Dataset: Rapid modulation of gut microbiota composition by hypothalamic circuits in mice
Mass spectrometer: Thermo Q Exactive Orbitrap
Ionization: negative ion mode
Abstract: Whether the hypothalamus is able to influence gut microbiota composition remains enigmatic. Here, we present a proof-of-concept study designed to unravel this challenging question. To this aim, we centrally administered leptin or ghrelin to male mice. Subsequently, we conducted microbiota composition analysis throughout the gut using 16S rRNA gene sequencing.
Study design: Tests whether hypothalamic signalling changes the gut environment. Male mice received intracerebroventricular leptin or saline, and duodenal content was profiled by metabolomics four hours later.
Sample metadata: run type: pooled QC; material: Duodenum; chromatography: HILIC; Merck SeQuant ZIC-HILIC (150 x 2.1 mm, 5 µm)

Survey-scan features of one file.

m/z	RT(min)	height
332.1254	10.28	1.3e5
279.2329	10.28	9.1e4
142.9451	10.28	7.0e4
513.2673	10.28	6.3e4
246.9272	10.28	5.8e4
178.0519	10.28	5.1e4
250.9425	10.28	5.0e4
222.0271	10.28	4.9e4
124.9852	10.28	4.7e4
295.2280	10.28	4.0e4
178.9782	10.28	3.9e4
162.0573	10.28	3.2e4
197.0231	10.28	3.1e4
204.9374	10.28	2.8e4
90.9818	10.34	3.3e5
100.9470	10.34	2.7e5
286.9118	10.34	2.2e5
188.9428	10.34	1.7e5
236.9536	10.34	1.6e5
237.9506	10.34	1.4e5
180.9740	10.34	1.3e5
375.1885	10.34	1.2e5
245.9473	10.34	9.0e4
288.9087	10.34	9.0e4
299.9191	10.34	7.2e4
268.9526	10.34	5.8e4
211.9317	10.34	5.3e4
450.2860	10.34	4.7e4
170.8345	10.34	4.7e4
467.3009	10.34	4.7e4
151.0623	10.34	4.1e4
176.0395	10.34	4.1e4
250.9201	10.34	4.0e4
174.9558	10.34	3.5e4
371.1936	10.34	3.5e4
135.0321	10.39	5.3e5
82.9546	10.39	2.8e5
190.0189	10.39	2.5e5
102.9578	10.39	1.7e5
313.9308	10.39	1.6e5
236.0052	10.39	1.6e5
112.0417	10.39	1.2e5
96.9611	10.39	1.1e5
208.9865	10.39	1.1e5
124.9563	10.39	1.1e5
84.9518	10.39	1.0e5
157.0129	10.39	6.9e4
289.0678	10.39	4.8e4
121.9453	10.39	4.2e4
143.9532	10.39	4.1e4
181.0378	10.39	4.0e4
194.9067	10.39	2.5e4
120.0138	10.44	3.7e5
173.0941	10.44	3.3e5
318.1672	10.44	2.0e5
90.9936	10.44	1.2e5
144.0678	10.44	8.7e4
72.9933	10.44	8.2e4
107.9951	10.44	7.8e4
172.0990	10.44	6.0e4
229.1560	10.44	5.1e4
190.0553	10.44	4.9e4
158.9402	10.44	4.9e4
453.2860	10.44	4.8e4
213.1250	10.44	3.8e4
157.0517	10.44	3.8e4
248.0778	10.44	3.8e4
165.0568	10.44	3.6e4
223.0463	10.44	3.4e4
90.9117	10.44	3.2e4
179.0361	10.44	3.0e4
165.0427	10.50	1.5e5
135.0197	10.50	1.2e5
182.9979	10.50	1.2e5
187.0984	10.50	7.6e4
62.9854	10.50	5.1e4
91.0279	10.55	3.6e5
146.0835	10.55	1.7e5
218.1040	10.55	4.6e4
301.1519	10.60	2.3e5
274.1405	10.60	1.9e5
258.1457	10.60	1.7e5
71.0139	10.60	1.6e5
144.9246	10.60	1.2e5
329.1827	10.60	6.8e4
280.1148	10.60	6.7e4
286.9509	10.60	6.5e4
173.9584	10.60	6.4e4
100.9345	10.60	6.4e4
310.1179	10.60	4.9e4
157.0379	10.60	4.9e4
141.0319	10.60	3.8e4
129.9770	10.66	3.4e5
151.0273	10.66	3.3e5
102.0206	10.66	2.6e5
244.1304	10.66	2.3e5
142.0521	10.66	2.1e5
158.0833	10.66	1.5e5
129.0329	10.66	5.4e4
159.0674	10.66	5.4e4
82.9467	10.66	4.6e4
80.9656	10.66	4.4e4
158.0470	10.66	3.5e4
90.9810	10.71	4.0e5
174.9085	10.71	2.8e5
91.0266	10.76	2.6e5
145.9509	10.76	1.5e5
364.8699	10.76	8.6e4
104.0363	10.76	6.2e4
140.0366	10.76	4.7e4
325.2388	10.76	4.4e4
227.1405	10.81	3.6e4
128.9556	10.87	5.6e5
118.9320	10.87	2.0e5
129.0005	10.87	1.2e5
196.9476	10.87	1.2e5
172.9867	10.87	9.9e4
780.2632	10.92	4.6e4
401.2917	10.92	3.1e4
125.0058	10.97	3.7e5
163.0259	10.97	2.5e5
303.2329	10.97	1.1e5
191.9956	11.03	3.5e5
130.0522	11.08	3.2e5
160.0625	11.08	1.7e5
96.0099	11.08	7.7e4
455.1008	11.08	7.2e4
72.0091	11.13	3.6e5
98.9498	11.13	2.4e5
331.1623	11.13	2.0e5
175.0257	11.13	1.8e5
83.0256	11.13	1.4e5
154.9996	11.13	1.1e5
345.1779	11.13	1.0e5
182.9805	11.13	8.9e4
130.9311	11.13	8.3e4
219.9635	11.13	6.9e4
168.9820	11.13	6.8e4
126.0209	11.13	5.7e4
84.0097	11.13	5.5e4
72.9933	11.13	5.4e4
151.0622	11.13	4.2e4
267.9525	11.13	3.8e4
166.0155	11.13	3.6e4
128.9343	11.19	5.4e5
187.9427	11.19	2.1e5
232.9322	11.19	1.9e5
82.9546	11.19	1.8e5
302.0468	11.19	1.6e5
169.0515	11.19	1.6e5
173.0099	11.19	1.4e5
203.9373	11.19	1.3e5
242.0530	11.19	1.2e5
173.9584	11.19	7.0e4
117.0571	11.19	5.4e4
220.9610	11.19	5.2e4
165.0315	11.19	3.3e4
155.0474	11.19	2.9e4
214.0243	11.24	1.7e5
283.1133	11.29	3.3e5
273.0199	11.29	2.3e5
137.0367	11.29	6.0e4
152.9971	11.29	4.3e4
118.0241	11.29	3.9e4
215.0394	11.35	8.7e4
229.0057	11.35	5.8e4
327.2332	11.35	4.3e4
183.0052	11.35	4.1e4
68.9958	11.40	3.3e5
203.1044	11.40	2.9e5
178.9737	11.40	2.7e5
78.9594	11.40	2.3e5
156.9918	11.40	1.3e5
266.0369	11.40	1.2e5
288.1202	11.40	1.2e5
174.0029	11.40	1.0e5
142.9829	11.40	8.7e4
136.8642	11.40	8.4e4
125.0006	11.40	4.6e4
73.9708	11.40	3.0e4
86.0000	11.45	3.4e5
235.9539	11.45	2.9e5
132.8691	11.45	2.9e5
134.8664	11.45	2.0e5
135.9722	11.45	6.9e4
115.0413	11.45	3.8e4
69.0094	11.45	3.1e4
156.0063	11.45	3.0e4
90.9812	11.51	4.1e5
236.0155	11.51	2.9e5
168.0288	11.51	2.4e5
171.0786	11.51	7.7e4
304.0027	11.51	7.5e4
100.9470	11.51	5.2e4
63.9926	11.51	4.1e4
73.0296	11.51	3.3e4
194.1041	11.51	3.1e4
115.0050	11.56	4.0e5
193.0361	11.56	2.2e5
195.0517	11.56	1.9e5
